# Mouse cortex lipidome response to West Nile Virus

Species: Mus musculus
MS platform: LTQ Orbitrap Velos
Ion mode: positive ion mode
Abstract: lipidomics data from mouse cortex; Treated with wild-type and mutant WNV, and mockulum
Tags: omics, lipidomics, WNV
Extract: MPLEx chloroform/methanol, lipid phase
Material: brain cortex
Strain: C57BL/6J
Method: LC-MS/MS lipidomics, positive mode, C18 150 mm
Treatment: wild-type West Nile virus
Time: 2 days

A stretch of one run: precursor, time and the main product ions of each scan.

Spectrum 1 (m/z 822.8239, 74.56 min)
263.2139 : 462
325.2490 : 543
353.4123 : 562
428.4348 : 255
494.4203 : 432
507.1732 : 308
535.5664 : 963
538.3662 : 230
543.5642 : 370
549.5089 : 514
563.6621 : 585
608.2894 : 323
640.4821 : 249
663.3661 : 320
764.3804 : 269
768.9427 : 284
776.5421 : 492
785.0100 : 359
789.3030 : 396
804.8843 : 999
805.8076 : 240
814.5519 : 614

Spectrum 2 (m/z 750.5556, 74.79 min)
184.0465 : 67
298.2308 : 57
361.3280 : 370
364.3034 : 658
365.3315 : 486
366.3087 : 337
385.2965 : 107
386.3147 : 110
387.3870 : 113
389.2814 : 55
390.3237 : 999
508.4578 : 56
523.4510 : 66
565.5301 : 53
609.5767 : 997
652.8373 : 85
663.5660 : 55
707.5750 : 212
715.7136 : 65
722.6671 : 47
732.7152 : 614
733.7035 : 112

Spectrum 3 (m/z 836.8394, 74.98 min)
105.0865 : 48
183.9187 : 40
184.0728 : 999
185.0773 : 98
186.0766 : 55
188.1046 : 50
206.0874 : 49
238.2323 : 51
242.9602 : 42
378.8789 : 43
389.9837 : 41
461.0032 : 39
464.0403 : 49
519.4656 : 43
526.4224 : 44
622.2739 : 43
642.7281 : 51
668.8530 : 44

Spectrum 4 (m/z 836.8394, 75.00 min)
184.0431 : 192
185.0565 : 97
410.4155 : 55
451.7141 : 92
530.4568 : 65
552.3146 : 81
553.0647 : 84
563.6674 : 53
598.8071 : 62
612.3900 : 64
632.4147 : 89
645.5654 : 52
651.5859 : 999
695.6173 : 232
738.4703 : 150
771.7241 : 56
776.6576 : 210
777.6781 : 102
778.6373 : 68
793.6520 : 55
818.5823 : 182
819.7660 : 85

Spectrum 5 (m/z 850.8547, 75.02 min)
353.3666 : 264
354.3900 : 315
367.4337 : 191
381.3610 : 302
395.4658 : 132
410.4203 : 161
423.4677 : 224
451.5218 : 126
452.5549 : 226
465.5398 : 307
479.5828 : 344
480.5797 : 482
493.6613 : 407
494.5980 : 327
507.6098 : 543
508.5630 : 999
521.5927 : 209
522.7914 : 392
535.6267 : 292
536.8275 : 268
669.6395 : 126
833.8446 : 190

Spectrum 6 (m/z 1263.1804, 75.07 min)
273.1855 : 327
297.2619 : 473
375.2488 : 316
395.2678 : 325
409.4573 : 341
549.5077 : 291
637.7288 : 473
656.7350 : 630
786.9574 : 498
911.8107 : 607
1054.1699 : 923
1164.9342 : 715
1173.4211 : 331
1180.2590 : 232
1189.3104 : 372
1203.2570 : 338
1205.5803 : 401
1209.4017 : 277
1215.3550 : 690
1245.2366 : 308
1246.1110 : 999
1256.6294 : 251

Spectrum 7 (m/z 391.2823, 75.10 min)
71.0959 : 77
113.0393 : 257
148.9237 : 837
166.9448 : 169
260.9669 : 211
279.0689 : 999
373.3744 : 15

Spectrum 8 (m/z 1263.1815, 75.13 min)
409.4012 : 70
547.5555 : 55
586.3943 : 58
614.8178 : 79
668.7357 : 85
775.8173 : 54
872.0706 : 65
872.7725 : 64
879.0690 : 57
1056.0579 : 63
1070.2354 : 83
1095.9526 : 64
1105.0818 : 56
1114.9438 : 71
1123.9965 : 74
1137.9791 : 98
1165.3394 : 58
1204.4081 : 75
1228.4143 : 65
1230.2714 : 102
1247.3258 : 144
1248.2720 : 999

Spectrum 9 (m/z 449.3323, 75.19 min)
141.1724 : 141
141.9988 : 170
143.1267 : 59
192.8112 : 60
197.1945 : 48
220.1726 : 49
225.1424 : 48
289.1878 : 108
290.2030 : 363
291.2385 : 289
307.2808 : 51
308.2133 : 119
309.2822 : 188
344.9321 : 43
347.3120 : 67
355.1273 : 48
386.4082 : 65
389.2946 : 125
407.2823 : 47
413.4662 : 75
431.3712 : 999
432.2791 : 85

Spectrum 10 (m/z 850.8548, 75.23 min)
374.2822 : 159
409.3808 : 230
493.5750 : 138
505.3935 : 210
507.6730 : 999
521.7308 : 200
535.6868 : 872
551.5544 : 444
563.6294 : 169
577.5995 : 896
580.7809 : 352
689.6250 : 298
709.5514 : 150
720.7704 : 137
761.9243 : 176
789.1152 : 338
790.7412 : 234
791.4370 : 202
792.9905 : 189
814.0931 : 337
826.0240 : 137
832.8405 : 557

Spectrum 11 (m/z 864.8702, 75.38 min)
367.4015 : 110
396.4578 : 284
423.4999 : 308
424.4113 : 278
451.4637 : 210
452.4501 : 339
479.5548 : 433
480.5445 : 771
483.5039 : 59
493.4838 : 85
494.5878 : 117
507.5296 : 470
508.5380 : 999
521.5421 : 70
522.6124 : 180
535.5953 : 241
536.6654 : 550
550.5563 : 106
683.5533 : 111
783.6531 : 124
807.6826 : 161
848.8212 : 137

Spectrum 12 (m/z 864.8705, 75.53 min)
267.1568 : 49
367.4283 : 107
395.4334 : 76
479.6902 : 91
507.5221 : 233
535.6715 : 137
549.6871 : 114
563.5837 : 84
679.4261 : 49
681.3877 : 78
709.5560 : 57
723.5690 : 59
734.6289 : 47
769.1221 : 40
774.4652 : 56
782.5956 : 85
805.7240 : 96
806.7543 : 66
837.6097 : 48
846.6326 : 142
847.3247 : 45
864.8651 : 999

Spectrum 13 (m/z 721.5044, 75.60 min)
184.0374 : 363
353.3466 : 75
465.2942 : 93
531.3405 : 107
537.3832 : 70
573.4824 : 125
578.6255 : 135
580.5071 : 515
598.2478 : 81
606.4469 : 345
617.0078 : 95
618.8678 : 65
622.6113 : 100
638.7029 : 66
661.4402 : 216
663.4282 : 130
665.4777 : 80
674.2301 : 81
686.6284 : 68
702.5438 : 131
703.6998 : 999
704.6748 : 892

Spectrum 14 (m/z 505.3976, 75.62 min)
223.1720 : 66
293.1409 : 40
345.2448 : 40
357.2307 : 46
364.2932 : 72
392.8849 : 31
405.3008 : 41
417.3538 : 85
418.2241 : 35
428.4596 : 37
435.4515 : 46
445.3616 : 144
447.1020 : 86
459.4486 : 164
461.2845 : 36
469.3913 : 82
470.4271 : 49
478.2800 : 162
487.3770 : 999
488.4304 : 210
489.3037 : 44
497.3394 : 52

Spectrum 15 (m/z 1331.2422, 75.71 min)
317.3790 : 38
395.4383 : 32
463.4891 : 30
531.5346 : 32
533.5194 : 30
559.4570 : 39
653.7279 : 34
686.7910 : 39
893.0046 : 29
932.9406 : 32
973.0928 : 31
1037.1841 : 33
1041.0419 : 38
1055.1774 : 42
1091.1122 : 50
1111.2837 : 32
1123.1941 : 35
1233.3251 : 34
1272.5509 : 34
1314.5868 : 124
1315.3855 : 999
1316.5697 : 51

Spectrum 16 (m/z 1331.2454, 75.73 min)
297.2529 : 297
317.3222 : 196
347.2542 : 109
353.3922 : 87
1011.3711 : 110
1158.1147 : 122
1199.7996 : 270
1257.4893 : 175
1271.3579 : 125
1273.2583 : 301
1284.2472 : 243
1287.1931 : 247
1300.0878 : 312
1301.6063 : 320
1312.5671 : 552
1313.4148 : 999
1314.2245 : 485

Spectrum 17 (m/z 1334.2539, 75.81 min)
337.3026 : 51
464.4525 : 47
510.5662 : 47
521.6815 : 52
531.9684 : 44
634.6277 : 47
648.5850 : 47
654.2106 : 57
661.6946 : 44
688.9373 : 40
691.8015 : 47
693.5834 : 47
715.9408 : 55
880.0883 : 69
954.9509 : 54
1100.1499 : 55
1161.0985 : 41
1167.1005 : 65
1184.5706 : 50
1235.4431 : 54
1316.0922 : 167
1317.3423 : 999

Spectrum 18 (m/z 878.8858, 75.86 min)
283.2401 : 498
367.3945 : 530
381.3175 : 487
535.7053 : 979
549.5541 : 266
563.6946 : 999
577.9409 : 479
579.6055 : 980
605.5708 : 623
623.7648 : 302
626.8287 : 265
710.4043 : 351
793.5897 : 325
809.5924 : 238
820.5522 : 332
837.2096 : 308
840.0352 : 285
840.9392 : 243
845.0665 : 506
850.5325 : 341
860.6870 : 345
861.7786 : 905

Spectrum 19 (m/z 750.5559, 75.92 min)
184.1495 : 54
266.3228 : 73
361.3599 : 302
364.1960 : 434
365.2389 : 347
366.3047 : 117
385.3579 : 70
386.2266 : 117
387.3330 : 227
390.3310 : 999
392.3984 : 60
562.4738 : 36
587.4922 : 58
609.5503 : 978
635.6494 : 37
692.3456 : 47
705.6633 : 38
707.5624 : 90
715.5341 : 64
731.6621 : 108
732.6619 : 465
733.6191 : 138

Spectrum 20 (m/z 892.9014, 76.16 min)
367.4505 : 63
381.4113 : 112
395.4189 : 197
409.4614 : 126
423.4554 : 299
451.5332 : 248
507.5762 : 684
521.6405 : 85
535.5681 : 999
549.6476 : 132
563.8080 : 196
591.7516 : 63
659.3278 : 80
679.4138 : 65
707.7336 : 83
808.8862 : 114
832.7706 : 156
833.5879 : 162
834.7904 : 124
835.3942 : 74
874.9232 : 180
875.8987 : 175

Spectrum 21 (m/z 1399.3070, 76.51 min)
303.2599 : 31
365.3575 : 34
395.3674 : 31
544.4707 : 31
563.7588 : 35
586.5848 : 37
683.7096 : 41
696.0243 : 35
775.8501 : 32
818.8837 : 33
885.8300 : 58
887.0764 : 40
888.6804 : 42
1022.0499 : 42
1023.1743 : 60
1091.2992 : 44
1093.0858 : 32
1123.2684 : 49
1147.2212 : 35
1301.6639 : 32
1370.9998 : 31
1383.4258 : 999

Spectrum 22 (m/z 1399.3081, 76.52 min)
462.4974 : 397
643.6602 : 241
681.6355 : 287
761.8979 : 743
1229.2532 : 477
1300.4895 : 643
1341.6722 : 612
1342.6143 : 343
1350.6794 : 504
1355.5670 : 828
1362.6688 : 565
1373.7538 : 999
1381.3285 : 749
1382.3566 : 418
1388.6591 : 338

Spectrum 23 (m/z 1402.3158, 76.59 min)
348.4025 : 48
407.4411 : 47
516.7921 : 53
648.5837 : 41
683.4860 : 45
943.4774 : 49
961.9386 : 60
975.2386 : 53
1092.9996 : 51
1119.8778 : 43
1192.1499 : 47
1192.8979 : 58
1217.1497 : 40
1229.2399 : 53
1276.2770 : 68
1300.5111 : 48
1329.4321 : 40
1340.8049 : 43
1342.1914 : 100
1349.2772 : 40
1385.1178 : 999
1386.0081 : 96

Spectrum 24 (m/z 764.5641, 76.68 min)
91.0538 : 35
93.0695 : 23
95.0854 : 48
101.1164 : 16
102.1276 : 162
105.0694 : 23
107.0860 : 18
109.1012 : 31
117.0695 : 22
119.0855 : 30
129.0701 : 21
131.0852 : 34
133.1013 : 34
143.0844 : 21
145.0998 : 19
184.0730 : 999
185.0766 : 253
186.0774 : 110
239.2364 : 26
313.2725 : 32
435.1501 : 19
623.5021 : 391

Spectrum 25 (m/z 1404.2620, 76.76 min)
347.6569 : 305
645.0404 : 504
689.8005 : 286
812.7789 : 287
888.9833 : 329
1160.4104 : 464
1182.2395 : 645
1189.2404 : 675
1227.5778 : 601
1261.4716 : 482
1291.1431 : 362
1304.7059 : 424
1342.6018 : 533
1343.3217 : 463
1356.4113 : 338
1358.8452 : 597
1360.2421 : 950
1368.5286 : 464
1376.6670 : 615
1379.3339 : 619
1386.5012 : 999
1387.1512 : 759

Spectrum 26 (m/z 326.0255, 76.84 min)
153.0697 : 14
222.9923 : 17
223.9778 : 43
224.9782 : 322
233.0358 : 24
248.9727 : 12
251.0454 : 12
266.0049 : 417
266.9889 : 999
284.0149 : 12
285.0000 : 17

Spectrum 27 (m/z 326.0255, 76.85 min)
137.0005 : 36
179.1905 : 33
183.2378 : 44
216.1506 : 32
226.2433 : 32
241.1809 : 28
245.2225 : 38
251.1971 : 47
252.2475 : 31
253.1734 : 31
265.9610 : 999
266.9819 : 345
280.1811 : 70
281.2508 : 61
284.3385 : 92
291.2317 : 54
293.3327 : 36
294.2101 : 77
298.0531 : 89
307.2572 : 82
308.2380 : 310
309.2539 : 92

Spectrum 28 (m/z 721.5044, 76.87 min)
184.0382 : 370
255.2324 : 139
308.0986 : 110
325.3145 : 110
375.0023 : 106
529.7862 : 172
568.5482 : 112
578.6420 : 208
579.5721 : 116
580.6553 : 460
606.6519 : 407
623.6664 : 200
633.4515 : 123
647.3777 : 137
660.7283 : 129
661.6490 : 999
663.3329 : 179
685.3403 : 104
686.5315 : 156
703.8040 : 966
704.7115 : 236
712.5114 : 174

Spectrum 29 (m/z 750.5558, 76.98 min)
184.0985 : 45
361.2745 : 179
364.2656 : 462
365.2518 : 373
366.2709 : 122
385.4490 : 33
386.3441 : 76
387.2835 : 186
390.3146 : 915
609.6004 : 999
610.3931 : 43
616.5699 : 29
650.9631 : 38
652.8640 : 66
690.6198 : 57
692.6744 : 33
705.4673 : 88
707.4948 : 185
714.9583 : 35
732.5208 : 503
733.4866 : 153
734.3999 : 30

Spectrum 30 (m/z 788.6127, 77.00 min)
183.9626 : 999
185.0770 : 22
276.9240 : 19
392.4128 : 20
419.4023 : 12
444.0902 : 11
520.2760 : 14
524.5334 : 18
603.5459 : 29
647.5327 : 76
688.3744 : 12
703.8718 : 11
728.6786 : 44
745.3912 : 104
754.0366 : 11
770.8174 : 50
771.6644 : 14

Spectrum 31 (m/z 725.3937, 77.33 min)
223.2254 : 63
333.3901 : 152
339.8572 : 190
351.2129 : 400
361.3018 : 232
362.2090 : 114
364.2704 : 622
365.3212 : 411
519.3142 : 66
602.8339 : 79
605.6877 : 148
627.5723 : 999
665.4525 : 94
666.5667 : 122
667.5922 : 98
679.5375 : 75
680.9742 : 117
681.6526 : 174
682.5212 : 129
706.8610 : 224
707.5977 : 457
708.3831 : 454

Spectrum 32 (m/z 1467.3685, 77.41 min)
482.7041 : 104
518.5434 : 88
531.5263 : 84
584.5807 : 88
653.6985 : 76
718.6211 : 109
754.7638 : 68
832.6881 : 127
871.5040 : 69
921.9226 : 90
966.8201 : 81
1089.1666 : 75
1122.1888 : 71
1147.9463 : 85
1162.0270 : 81
1191.1959 : 249
1298.7137 : 77
1368.1720 : 85
1370.1428 : 116
1408.5231 : 133
1450.3391 : 89
1451.3921 : 999

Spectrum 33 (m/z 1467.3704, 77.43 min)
327.1841 : 352
492.0293 : 513
537.6763 : 305
599.7579 : 386
651.5221 : 296
750.7358 : 525
755.9418 : 632
902.6156 : 450
941.0293 : 432
1279.4491 : 540
1289.0693 : 585
1379.2029 : 976
1392.6660 : 494
1396.1624 : 789
1398.1652 : 732
1399.7494 : 270
1407.7367 : 339
1414.7091 : 565
1415.5818 : 271
1448.5933 : 584
1449.4812 : 333
1450.1874 : 999

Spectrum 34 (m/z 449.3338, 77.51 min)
100.0608 : 85
141.1343 : 467
148.9137 : 99
253.2495 : 71
255.1865 : 70
263.1727 : 87
290.1395 : 378
291.2707 : 361
292.2000 : 71
295.2685 : 92
308.2265 : 156
309.2245 : 171
317.2209 : 92
319.2256 : 89
335.2732 : 131
346.3923 : 73
361.3324 : 114
389.3065 : 383
391.3138 : 125
413.2783 : 167
431.3331 : 999
432.3421 : 270

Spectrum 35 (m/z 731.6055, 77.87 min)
184.0179 : 999
325.3589 : 15
339.2858 : 37
340.3374 : 44
364.3693 : 30
365.3478 : 51
392.2803 : 147
393.3977 : 178
421.2575 : 21
569.5277 : 36
590.6377 : 29
601.5193 : 15
645.6056 : 15
646.5194 : 18
657.6195 : 30
670.3136 : 19
671.5239 : 26
672.7126 : 32
695.7330 : 15
713.5372 : 345
714.7186 : 51
721.9517 : 17

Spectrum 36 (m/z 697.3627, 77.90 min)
305.3485 : 116
311.2873 : 320
323.2781 : 395
340.0016 : 109
497.2338 : 25
520.3029 : 37
563.4003 : 24
573.6068 : 56
577.6180 : 107
599.4870 : 999
600.4244 : 39
609.3790 : 25
623.5639 : 40
635.7944 : 25
637.1205 : 57
639.3229 : 61
641.3287 : 31
661.6357 : 24
667.2360 : 43
678.8499 : 116
679.6644 : 193
680.5099 : 315

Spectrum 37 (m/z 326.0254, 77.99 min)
137.1135 : 22
177.1986 : 21
182.0826 : 22
209.1967 : 22
211.2144 : 34
220.2279 : 21
226.1788 : 26
241.1816 : 32
248.1808 : 37
251.2951 : 29
253.0900 : 26
265.9927 : 999
267.0569 : 409
269.2558 : 20
280.2874 : 58
281.0504 : 40
291.2598 : 45
292.3643 : 35
293.1729 : 23
307.2923 : 58
308.2824 : 205
309.2486 : 63

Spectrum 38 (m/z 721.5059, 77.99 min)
95.0852 : 64
106.8694 : 102
125.0015 : 66
184.0727 : 999
185.0773 : 110
191.0179 : 71
198.8108 : 57
205.0984 : 63
237.2761 : 63
307.9963 : 56
352.4324 : 66
524.6374 : 76
529.8561 : 62
530.7242 : 67
577.9244 : 54
611.8072 : 67
650.9058 : 63
690.4033 : 71

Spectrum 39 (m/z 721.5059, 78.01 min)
184.0559 : 291
345.1042 : 124
403.2662 : 111
507.5206 : 224
531.2993 : 198
577.5461 : 187
580.6743 : 763
588.5548 : 161
591.4227 : 148
595.3058 : 142
606.6732 : 634
623.5986 : 171
633.4586 : 243
653.4324 : 109
661.4609 : 502
663.5350 : 175
675.7695 : 121
676.6350 : 130
686.1902 : 219
702.6642 : 212
703.6252 : 999
704.5787 : 766

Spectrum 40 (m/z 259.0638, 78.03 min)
135.0903 : 64
151.0947 : 75
157.1927 : 124
161.1099 : 58
171.1602 : 80
173.0890 : 134
175.1522 : 131
185.0982 : 94
187.1832 : 42
189.1529 : 99
197.1829 : 41
199.1391 : 124
210.7517 : 119
213.1147 : 405
216.1571 : 115
217.0328 : 91
223.1654 : 119
230.2526 : 164
231.2059 : 244
239.1372 : 50
241.1425 : 999
242.1225 : 485

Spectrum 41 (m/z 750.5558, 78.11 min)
360.2958 : 41
361.3340 : 222
364.2812 : 441
365.2721 : 257
366.2954 : 200
385.1849 : 60
386.1831 : 125
387.2452 : 127
390.2411 : 999
609.6030 : 833
652.6051 : 128
663.3112 : 42
665.3846 : 44
689.1768 : 51
690.4895 : 48
692.1166 : 72
693.0464 : 62
706.7202 : 93
707.5786 : 402
714.5039 : 42
732.5332 : 419
733.6281 : 111

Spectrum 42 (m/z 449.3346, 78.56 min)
85.1053 : 96
123.0616 : 65
141.0124 : 148
142.0747 : 188
179.0379 : 122
280.0742 : 70
289.1364 : 225
290.1459 : 455
291.1587 : 261
308.2811 : 126
347.1647 : 71
364.1040 : 74
367.0388 : 79
389.2039 : 292
391.2641 : 155
393.1808 : 118
405.2728 : 79
421.2580 : 70
422.3363 : 69
431.3576 : 999
432.4890 : 302
433.2928 : 68

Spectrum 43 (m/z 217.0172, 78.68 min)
110.0471 : 50
121.1623 : 26
131.1595 : 49
143.0095 : 68
155.0911 : 561
157.0774 : 999
160.9225 : 120
171.0870 : 174
173.1473 : 445
175.0703 : 295
182.9713 : 103
189.1566 : 91
199.1043 : 870

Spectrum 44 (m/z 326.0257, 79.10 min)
222.9927 : 13
223.9777 : 48
224.9783 : 322
233.0356 : 11
248.9728 : 13
266.0051 : 407
266.9891 : 999
284.0157 : 15
284.9998 : 17

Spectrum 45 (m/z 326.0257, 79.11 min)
139.1266 : 29
151.1775 : 31
154.0938 : 20
165.1671 : 36
183.1655 : 40
212.1005 : 25
233.1762 : 20
238.1459 : 30
252.2112 : 36
253.1163 : 19
261.2290 : 22
265.9383 : 999
266.9852 : 307
267.9997 : 45
270.2556 : 37
280.0776 : 35
281.2939 : 23
282.2389 : 39
283.7888 : 38
307.2192 : 183
308.2339 : 192
309.2505 : 42

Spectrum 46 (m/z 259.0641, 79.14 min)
90.0561 : 159
116.9701 : 92
121.0867 : 145
141.0652 : 143
144.9404 : 100
147.1451 : 101
156.9898 : 167
158.1728 : 96
159.1368 : 238
170.9772 : 99
185.1078 : 293
199.0451 : 348
200.0806 : 84
201.1974 : 157
203.2019 : 195
213.2173 : 180
217.0464 : 399
223.0937 : 178
231.1608 : 315
241.2089 : 999
242.1577 : 165
259.0609 : 429

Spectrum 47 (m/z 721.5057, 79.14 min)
90.9347 : 63
97.1021 : 46
184.0727 : 999
185.0766 : 121
226.2069 : 56
292.2849 : 58
319.0032 : 68
321.3253 : 51
341.1950 : 52
342.4071 : 52
356.1837 : 66
429.1895 : 53
513.1207 : 57
580.5345 : 65
690.5148 : 52

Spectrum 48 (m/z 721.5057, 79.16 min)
184.0389 : 352
194.9594 : 142
311.2370 : 231
381.1075 : 174
533.4630 : 164
580.6617 : 756
581.2836 : 144
589.0594 : 164
595.1957 : 171
605.5535 : 171
606.6049 : 183
618.7892 : 171
623.5836 : 581
636.3464 : 188
647.5020 : 298
661.8628 : 324
676.9932 : 289
680.6440 : 171
691.3612 : 216
702.9960 : 600
703.6625 : 999
704.6910 : 243

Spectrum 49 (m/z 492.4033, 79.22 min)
268.1235 : 17
270.2447 : 26
282.2874 : 17
289.2383 : 13
310.1800 : 14
407.1277 : 29
415.4496 : 15
418.3354 : 12
430.4129 : 13
431.2675 : 18
432.3687 : 60
433.1735 : 19
434.2716 : 28
436.4958 : 18
440.4557 : 13
446.7342 : 53
447.3433 : 999
448.0573 : 29
449.0945 : 12
456.5155 : 22
474.3972 : 140
475.3566 : 96

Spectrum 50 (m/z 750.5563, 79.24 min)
359.1936 : 54
361.3013 : 229
364.3398 : 515
365.2225 : 243
366.2509 : 195
386.3165 : 158
387.2701 : 274
390.2205 : 999
578.6668 : 54
609.5818 : 947
620.4146 : 51
627.6256 : 75
651.5504 : 48
652.8019 : 121
689.1047 : 54
690.1062 : 103
692.0258 : 76
705.5648 : 47
707.5187 : 470
731.9598 : 102
732.7253 : 512
733.5669 : 68

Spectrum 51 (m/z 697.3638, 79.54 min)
305.3086 : 83
311.2738 : 183
323.2720 : 252
339.8278 : 85
417.2365 : 21
573.6254 : 72
577.5796 : 104
579.5109 : 34
599.5906 : 999
600.4538 : 30
612.6073 : 23
615.2141 : 22
623.3471 : 38
637.3970 : 136
638.9252 : 56
639.5689 : 23
641.2155 : 41
653.3020 : 29
661.4533 : 50
678.9910 : 58
679.6514 : 103
680.4625 : 237

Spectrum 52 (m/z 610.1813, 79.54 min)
149.0445 : 502
158.0419 : 26
167.0199 : 29
167.0551 : 92
221.0836 : 635
225.0433 : 53
239.0942 : 278
266.9966 : 63
281.0503 : 334
283.2623 : 218
285.0087 : 979
299.0611 : 429
311.2915 : 45
326.9690 : 43
344.9767 : 159
355.0688 : 999
371.2149 : 30
400.9846 : 202
415.0383 : 78
418.9955 : 176
432.9324 : 32
596.4708 : 40

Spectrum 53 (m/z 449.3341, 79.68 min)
140.9651 : 177
149.0367 : 57
168.9883 : 62
289.2571 : 99
290.1446 : 360
291.0835 : 269
307.2352 : 58
309.3411 : 168
345.0882 : 129
361.3322 : 284
362.2978 : 56
366.9771 : 79
389.2360 : 387
390.2410 : 74
391.2992 : 114
403.8172 : 56
407.1846 : 67
420.3919 : 63
421.3963 : 62
431.3652 : 999
432.3760 : 302
440.2061 : 78

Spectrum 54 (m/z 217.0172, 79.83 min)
132.8430 : 68
146.9357 : 96
155.1104 : 770
157.0963 : 857
158.0145 : 448
159.0821 : 253
171.0182 : 64
173.0701 : 999
175.0877 : 166
175.9549 : 140
199.1530 : 835
200.0627 : 35

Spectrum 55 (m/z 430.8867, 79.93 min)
99.0482 : 17
208.8860 : 107
210.8961 : 63
311.3151 : 36
318.9143 : 500
320.8748 : 999
342.1581 : 15
412.3705 : 16
413.3396 : 21

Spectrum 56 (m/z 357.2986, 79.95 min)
115.0387 : 297
123.0992 : 72
166.9876 : 100
187.0284 : 72
209.0516 : 191
211.0476 : 161
217.2369 : 79
227.1728 : 74
239.1284 : 90
245.1236 : 753
247.0678 : 144
255.0973 : 136
265.1819 : 81
269.0930 : 327
271.9766 : 153
283.2040 : 277
299.0570 : 142
314.1853 : 94
321.2718 : 87
339.3433 : 999
340.2140 : 157
357.2948 : 993

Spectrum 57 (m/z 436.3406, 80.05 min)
210.8613 : 210
212.9474 : 112
266.2691 : 100
272.0598 : 97
298.2596 : 100
320.8633 : 298
321.8468 : 194
322.9066 : 815
323.9066 : 871
324.9003 : 912
330.3371 : 106
348.0663 : 172
351.1039 : 93
374.1297 : 106
376.3226 : 275
377.2064 : 132
378.2800 : 246
391.1596 : 999
392.4325 : 148
400.2230 : 146
418.3159 : 746
419.3250 : 364

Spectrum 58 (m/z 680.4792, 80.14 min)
323.2357 : 63
400.2806 : 72
424.4612 : 58
446.2634 : 95
459.8886 : 61
478.5018 : 69
547.5554 : 59
548.2720 : 75
552.1772 : 61
561.6227 : 64
578.2079 : 90
592.4865 : 69
594.7537 : 73
595.4048 : 88
606.2862 : 143
620.3906 : 450
623.4224 : 66
624.4351 : 701
638.3099 : 57
662.5273 : 999
663.4540 : 511
672.0110 : 71

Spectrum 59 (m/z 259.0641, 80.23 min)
137.0304 : 53
151.1361 : 114
163.1171 : 100
177.1430 : 270
185.0265 : 94
187.0467 : 115
199.0566 : 374
200.1545 : 58
201.1275 : 111
203.1540 : 62
206.1792 : 88
213.2028 : 465
215.1357 : 122
216.1197 : 130
217.0454 : 203
223.1496 : 75
224.0826 : 108
224.9668 : 52
230.2618 : 144
231.1451 : 48
241.1532 : 999
242.2233 : 163

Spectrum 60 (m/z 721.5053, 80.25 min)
184.0554 : 467
185.0941 : 169
255.2495 : 159
517.4989 : 180
551.3981 : 234
557.5264 : 182
576.2047 : 154
580.6049 : 999
591.5256 : 219
595.4075 : 355
606.5179 : 400
623.7012 : 576
636.4583 : 273
650.5175 : 167
661.3212 : 643
662.1360 : 263
663.3948 : 222
677.5464 : 188
702.7809 : 235
703.5575 : 868
704.5977 : 562
713.0431 : 154

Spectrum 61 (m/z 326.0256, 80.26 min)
222.9930 : 17
223.9777 : 42
224.9782 : 316
233.0361 : 12
248.9731 : 15
266.0050 : 414
266.9890 : 999
284.0159 : 17
284.9991 : 18

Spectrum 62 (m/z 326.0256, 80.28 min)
110.0908 : 13
151.1738 : 32
179.2332 : 17
180.0355 : 17
192.9427 : 12
210.1529 : 13
224.1489 : 38
233.2262 : 21
236.2296 : 18
244.0455 : 24
252.7821 : 35
266.0564 : 999
267.0083 : 474
267.7545 : 23
282.1333 : 20
284.1830 : 18
290.1797 : 22
291.2143 : 23
298.3641 : 66
307.3781 : 81
308.2510 : 199
309.2123 : 39

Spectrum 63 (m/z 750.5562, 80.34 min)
361.3156 : 168
364.2182 : 388
365.3029 : 256
366.4015 : 188
385.3430 : 59
386.3239 : 71
387.3084 : 143
389.4438 : 43
390.2746 : 762
609.6234 : 999
652.6700 : 119
663.5504 : 72
665.2426 : 81
687.5840 : 37
690.1473 : 88
691.9752 : 122
693.1080 : 44
706.1956 : 50
707.5216 : 318
731.7128 : 69
732.5874 : 305
733.6554 : 82
